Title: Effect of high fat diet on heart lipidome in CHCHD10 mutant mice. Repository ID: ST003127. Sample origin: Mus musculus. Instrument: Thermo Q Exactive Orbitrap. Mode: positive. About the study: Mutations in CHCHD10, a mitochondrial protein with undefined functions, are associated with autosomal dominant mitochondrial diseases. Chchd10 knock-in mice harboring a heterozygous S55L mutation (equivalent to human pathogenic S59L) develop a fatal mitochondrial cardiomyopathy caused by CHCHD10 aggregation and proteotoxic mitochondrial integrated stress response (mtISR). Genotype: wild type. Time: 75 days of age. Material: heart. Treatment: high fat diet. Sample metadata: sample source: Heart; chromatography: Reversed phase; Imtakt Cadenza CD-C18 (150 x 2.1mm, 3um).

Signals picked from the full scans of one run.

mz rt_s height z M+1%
750.696 1401 2.6e5 - -
903.815 1401 2.5e5 - -
783.572 1401 2.5e5 1 74
545.457 1401 2.5e5 - -
802.764 1402 5.2e5 1 57
828.779 1402 5.1e5 1 66
807.572 1402 3.5e5 - -
832.883 1402 3.2e5 - -
904.738 1402 2.6e5 - -
633.530 1402 2.5e5 - -
392.288 1402 2.5e5 - -
338.341 1403 8.7e5 - -
1046.854 1403 8.6e5 1 52
724.681 1403 8.4e5 1 69
412.451 1403 8.3e5 - -
886.746 1403 8.1e5 1 45
698.664 1403 5.9e5 1 49
737.057 1403 5.8e5 - -
852.711 1403 3.4e5 - -
415.211 1403 2.7e5 - -
664.946 1403 2.6e5 - -
638.571 1403 2.6e5 - -
752.675 1404 2.0e6 1 51
1084.866 1404 1.8e6 1 84
726.659 1404 1.0e6 1 45
912.759 1404 9.4e5 1 57
665.643 1404 7.0e5 1 52
927.820 1404 6.1e5 - -
691.658 1404 3.2e5 1 62
607.564 1404 3.1e5 - -
664.732 1404 3.0e5 - -
890.671 1404 2.5e5 - -
936.800 1405 1.1e6 1 70
952.832 1405 1.1e6 - -
873.692 1405 1.1e6 1 71
938.817 1405 1.1e6 - -
910.785 1405 9.2e5 1 59
738.731 1405 6.2e5 1 48
924.801 1405 5.9e5 1 72
942.806 1405 5.1e5 - -
647.633 1405 4.5e5 - -
597.488 1405 4.1e5 1 57
851.709 1405 3.6e5 - -
634.539 1405 3.3e5 - -
766.579 1405 3.2e5 - -
516.514 1405 3.1e5 - -
1002.904 1405 2.8e5 - -
778.691 1407 3.5e6 1 50
781.648 1407 1.9e6 1 60
978.846 1407 1.5e6 1 67
1028.862 1407 1.2e6 1 80
847.678 1407 9.8e5 1 61
391.284 1407 6.9e5 - -
950.816 1407 6.7e5 - -
661.951 1407 3.9e5 - -
735.062 1407 3.5e5 - -
1064.811 1407 3.5e5 - -
935.782 1407 3.5e5 - -
490.425 1407 3.2e5 - -
878.729 1407 2.8e5 - -
976.887 1407 2.6e5 - -
949.725 1408 1.7e6 1 71
986.815 1408 8.1e5 1 72
965.835 1408 8.0e5 - -
1014.848 1408 7.8e5 1 69
1046.811 1408 7.7e5 - -
966.701 1408 4.3e5 - -
482.405 1408 4.2e5 - -
695.011 1408 3.6e5 - -
960.798 1408 3.4e5 - -
682.671 1408 2.8e5 - -
1020.799 1409 3.1e6 1 76
899.708 1409 1.9e6 1 59
915.682 1409 7.0e5 - -
924.710 1409 5.2e5 - -
1003.850 1409 4.1e5 - -
907.759 1409 3.9e5 - -
943.809 1409 3.5e5 - -
591.534 1409 2.6e5 - -
438.379 1409 2.5e5 - -
856.739 1410 3.7e6 1 55
804.707 1410 3.3e6 1 47
830.722 1410 3.0e6 1 58
1060.865 1410 1.2e6 1 57
973.724 1410 8.4e5 1 72
1052.863 1410 6.1e5 - -
989.834 1410 4.8e5 - -
804.778 1410 4.7e5 - -
889.667 1410 4.4e5 - -
961.801 1410 3.9e5 - -
515.424 1410 3.9e5 - -
848.806 1410 3.8e5 - -
676.999 1410 3.5e5 - -
793.556 1410 3.1e5 - -
836.731 1411 9.5e5 1 55
1010.851 1411 7.3e5 - -
388.342 1411 6.5e5 - -
1040.860 1411 3.4e5 - -
977.835 1411 3.2e5 - -
964.810 1413 3.3e6 1 78
936.779 1413 1.6e6 - -
535.378 1413 1.5e6 1 44
739.565 1413 1.1e6 1 51
523.378 1413 1.0e6 - -
577.424 1413 9.1e5 1 30
767.597 1413 8.1e5 - -
885.671 1414 4.9e6 1 57
951.798 1414 3.3e6 1 29
907.725 1414 3.1e6 1 80
713.550 1414 1.9e6 1 53
781.612 1414 1.9e6 1 75
924.748 1414 1.8e6 - -
603.440 1414 1.7e6 1 51
467.315 1414 1.5e6 1 18
645.487 1414 1.3e6 1 43
962.816 1414 1.3e6 - -
591.441 1414 1.2e6 - -
862.747 1414 1.1e6 - -
836.768 1414 1.1e6 1 51
455.315 1414 1.1e6 - -
493.425 1414 9.2e5 - -
441.299 1414 8.9e5 - -
659.502 1414 8.6e5 - -
835.754 1414 8.5e5 - -
509.362 1414 8.4e5 - -
831.664 1414 8.3e5 - -
901.646 1414 8.0e5 - -
752.748 1414 7.0e5 1 56
549.394 1414 6.5e5 - -
495.440 1414 6.3e5 - -
1001.755 1414 5.7e5 - -
507.346 1414 5.5e5 - -
395.367 1414 3.3e5 - -
373.237 1414 3.0e5 - -
823.677 1415 3.7e6 1 66
876.800 1415 2.9e6 1 61
919.812 1415 2.2e6 - -
797.665 1415 2.1e6 - -
671.503 1415 2.0e6 1 53
399.252 1415 1.4e6 - -
932.769 1415 1.3e6 1 86
906.754 1415 1.2e6 - -
850.784 1415 1.2e6 1 78
727.565 1415 1.1e6 - -
521.456 1415 1.1e6 - -
839.653 1415 9.3e5 - -
888.763 1415 7.5e5 - -
830.794 1415 7.1e5 - -
867.784 1415 6.4e5 - -
902.815 1416 4.1e6 1 67
862.785 1416 2.2e6 1 77
519.440 1416 9.2e5 - -
831.799 1416 8.0e5 - -
750.559 1416 7.5e5 - -
888.799 1417 3.1e6 1 70
1022.813 1417 2.8e6 1 69
550.592 1417 1.9e6 1 39
975.739 1417 1.5e6 1 70
547.472 1417 1.4e6 1 53
849.694 1419 5.7e6 1 66
827.710 1419 1.3e6 - -
866.555 1419 1.1e6 - -
914.816 1420 4.6e6 1 68
879.742 1420 2.7e6 - -
573.487 1420 2.1e6 1 46
891.683 1420 1.6e6 1 62
897.698 1420 1.5e6 - -
914.779 1420 9.0e5 - -
952.833 1421 3.8e6 1 63
917.698 1421 2.7e6 - -
897.864 1421 2.6e6 - -
897.680 1421 2.4e6 - -
926.815 1421 2.3e6 - -
938.816 1422 4.4e6 1 87
1004.863 1422 4.1e6 1 72
1030.879 1422 3.6e6 1 84
853.727 1422 1.9e6 1 63
925.724 1423 5.8e6 1 62
780.707 1423 5.1e6 1 58
990.848 1423 3.0e6 1 69
754.691 1423 2.4e6 1 55
1016.862 1423 2.1e6 1 81
597.488 1423 1.2e6 - -
1002.846 1423 1.1e6 - -
977.756 1425 1.8e6 - -
941.699 1425 1.6e6 - -
426.466 1425 1.5e6 - -
988.831 1425 1.3e6 1 67
788.613 1425 9.8e5 - -
1173.800 1425 9.8e5 - -
768.552 1425 8.2e5 - -
967.714 1426 1.3e6 1 54
1024.830 1427 3.3e6 1 73
969.727 1427 1.7e6 - -
338.341 1427 7.7e5 - -
623.503 1427 5.8e5 - -
979.850 1428 1.6e6 - -
963.816 1428 1.4e6 - -
1056.892 1428 9.4e5 - -
934.785 1429 4.0e6 1 63
964.832 1429 3.3e6 1 54
1033.897 1429 3.3e6 1 30
1018.878 1429 2.7e6 1 93
943.713 1429 2.2e6 1 81
978.758 1429 1.0e6 - -
908.768 1431 5.3e6 1 56
864.800 1432 3.8e6 - -
826.698 1432 2.8e6 - -
867.682 1432 1.7e6 - -
878.814 1433 4.7e6 1 56
829.726 1433 3.7e6 - -
825.691 1433 3.3e6 - -
521.456 1433 2.9e6 - -
600.506 1435 5.7e6 - -
919.714 1435 4.3e6 - -
911.786 1435 3.8e6 - -
523.472 1435 3.1e6 - -
939.809 1437 5.1e6 - -
810.598 1437 3.1e6 - -
768.670 1438 9.1e5 - -
985.886 1439 4.2e6 - -
1032.893 1440 4.3e6 - -
893.699 1440 3.4e6 - -
920.721 1440 1.9e6 - -
993.864 1441 4.9e6 - -
782.722 1441 4.7e6 - -
910.785 1443 5.4e6 - -
1026.845 1443 2.7e6 1 85
1019.881 1443 1.8e6 - -
902.729 1443 1.5e6 - -
908.775 1444 1.8e6 - -
627.533 1444 1.3e6 - -
814.663 1444 1.3e6 - -
783.726 1445 2.8e6 - -
946.733 1445 1.7e6 - -
891.741 1445 1.6e6 - -
1020.893 1446 4.6e6 1 81
925.899 1446 2.4e6 - -
963.816 1446 1.7e6 - -
372.318 1446 5.5e5 - -
938.813 1447 5.0e6 - -
936.800 1447 4.8e6 1 82
892.830 1449 5.6e6 - -
913.891 1449 4.8e6 - -
570.546 1450 5.5e6 - -
854.726 1451 5.7e6 - -
893.836 1452 5.0e6 - -
523.473 1453 4.8e6 - -
941.830 1456 5.3e6 - -
961.889 1457 5.7e6 - -
907.849 1457 4.6e6 - -
997.896 1458 5.4e6 - -
895.715 1459 4.2e6 1 45
982.876 1459 2.9e6 1 70
913.803 1459 2.5e6 - -
921.728 1461 2.8e6 1 61
1008.894 1461 2.4e6 1 66
1036.925 1462 4.2e6 1 85
1022.910 1462 3.9e6 1 55
968.859 1462 2.4e6 1 73
955.770 1462 2.0e6 - -
995.881 1462 2.0e6 - -
996.893 1463 4.7e6 - -
893.755 1463 2.1e6 - -
894.758 1463 2.0e6 - -
930.758 1463 1.5e6 - -
867.740 1463 1.4e6 - -
940.830 1464 5.2e6 - -
906.790 1464 3.7e6 - -
920.769 1464 1.5e6 1 72
923.745 1467 3.8e6 - -
966.844 1467 1.7e6 - -
934.823 1468 4.9e6 - -
1012.922 1469 5.5e6 - -
629.549 1469 3.7e6 - -
859.773 1470 5.2e6 1 79
963.905 1470 3.5e6 - -
924.751 1473 2.8e6 - -
851.873 1474 4.0e6 - -
935.826 1474 3.3e6 - -
876.871 1476 4.7e6 - -
998.908 1476 3.9e6 - -
882.793 1476 2.6e6 - -
1005.865 1476 1.9e6 - -
1012.926 1479 5.3e6 - -
897.729 1479 3.5e6 1 68
894.842 1479 3.4e6 - -
970.878 1479 2.9e6 - -
820.738 1479 2.8e6 - -
908.862 1479 2.6e6 - -
933.787 1480 3.7e6 - -
909.863 1480 2.6e6 - -
821.741 1480 2.5e6 - -
949.803 1480 1.6e6 - -
858.790 1481 5.2e6 - -
951.820 1481 3.1e6 - -
591.534 1481 2.3e6 - -
924.748 1481 2.1e6 - -
985.895 1481 1.5e6 - -
1024.927 1481 1.3e6 1 81
830.800 1482 2.4e6 - -
870.755 1482 1.9e6 1 40
985.818 1482 1.1e6 - -
871.716 1482 8.9e5 - -
1006.879 1483 5.5e6 1 76
921.787 1483 1.7e6 - -
832.774 1483 1.4e6 - -
1038.939 1483 1.4e6 - -
812.655 1483 9.9e5 - -
986.858 1483 5.9e5 - -
896.772 1485 4.3e6 - -
895.771 1485 3.8e6 - -
922.784 1485 3.6e6 1 56
959.802 1485 3.4e6 1 56
968.861 1485 2.3e6 1 81
869.756 1485 1.5e6 - -
565.518 1485 7.9e5 - -
1032.893 1486 1.2e6 1 86
887.828 1487 2.9e6 - -
951.775 1487 1.4e6 - -
563.539 1487 1.4e6 - -
673.591 1487 1.3e6 - -
561.524 1487 1.0e6 - -
587.540 1487 6.7e5 - -
834.789 1488 3.6e6 - -
988.870 1489 2.0e6 1 81
961.818 1489 1.5e6 - -
835.794 1491 3.4e6 - -
905.955 1491 2.7e6 - -
925.759 1492 4.9e6 1 73
905.910 1492 4.3e6 - -
879.891 1493 3.5e6 - -
552.507 1493 9.3e5 - -
879.745 1494 4.1e6 - -
887.802 1494 3.5e6 - -
899.744 1494 3.1e6 - -
537.524 1494 5.4e5 - -
962.853 1496 2.5e6 1 92
936.890 1497 5.1e6 1 40
531.408 1497 2.9e6 - -
922.877 1497 2.7e6 1 73
927.766 1497 1.7e6 - -
663.454 1497 1.7e6 - -
629.550 1497 1.3e6 - -
820.739 1498 1.6e6 - -
810.600 1498 1.1e6 - -
886.822 1500 5.0e6 1 62
1034.908 1500 1.5e6 - -
1155.022 1500 8.3e5 - -
602.522 1500 8.2e5 - -
1032.891 1500 7.9e5 - -
1008.892 1502 4.8e6 1 73
857.756 1502 1.7e6 - -
943.807 1502 9.5e5 - -
1014.887 1502 5.6e5 - -
970.879 1503 3.9e6 1 74
961.821 1503 1.4e6 - -
371.358 1503 9.7e5 - -
968.749 1503 8.5e5 - -
987.832 1503 7.5e5 - -
391.284 1503 7.2e5 - -
1129.011 1503 7.2e5 - -
662.716 1503 6.4e5 - -
895.807 1503 6.3e5 - -
895.713 1503 5.7e5 - -
979.848 1503 5.6e5 - -
714.616 1503 4.8e5 - -
860.768 1503 4.6e5 - -
907.774 1504 4.8e6 1 60
671.573 1504 1.2e6 1 52
870.754 1504 1.0e6 1 59
949.809 1504 1.0e6 - -
917.791 1504 9.7e5 - -
891.777 1504 5.0e5 - -
845.740 1504 4.9e5 - -
995.883 1504 4.3e5 - -
881.757 1505 5.2e6 1 57
866.815 1505 4.1e6 1 52
897.783 1505 2.3e6 - -
923.795 1505 2.0e6 - -
692.633 1505 1.6e6 1 34
856.744 1505 1.3e6 - -
897.729 1505 8.6e5 1 62
794.723 1505 5.4e5 - -
811.604 1505 5.3e5 - -
1042.911 1505 4.6e5 - -
1040.958 1505 4.5e5 - -
797.741 1505 4.3e5 - -
810.754 1505 3.9e5 - -
593.549 1505 3.2e5 - -
834.754 1505 3.1e5 1 71
923.744 1506 9.6e5 1 49
719.652 1506 7.5e5 - -
1181.041 1506 4.8e5 - -
1130.012 1506 4.8e5 - -
871.717 1506 3.3e5 - -
576.507 1506 3.2e5 - -
818.721 1506 3.2e5 - -
589.555 1508 2.9e6 1 38
867.777 1508 1.8e6 1 60
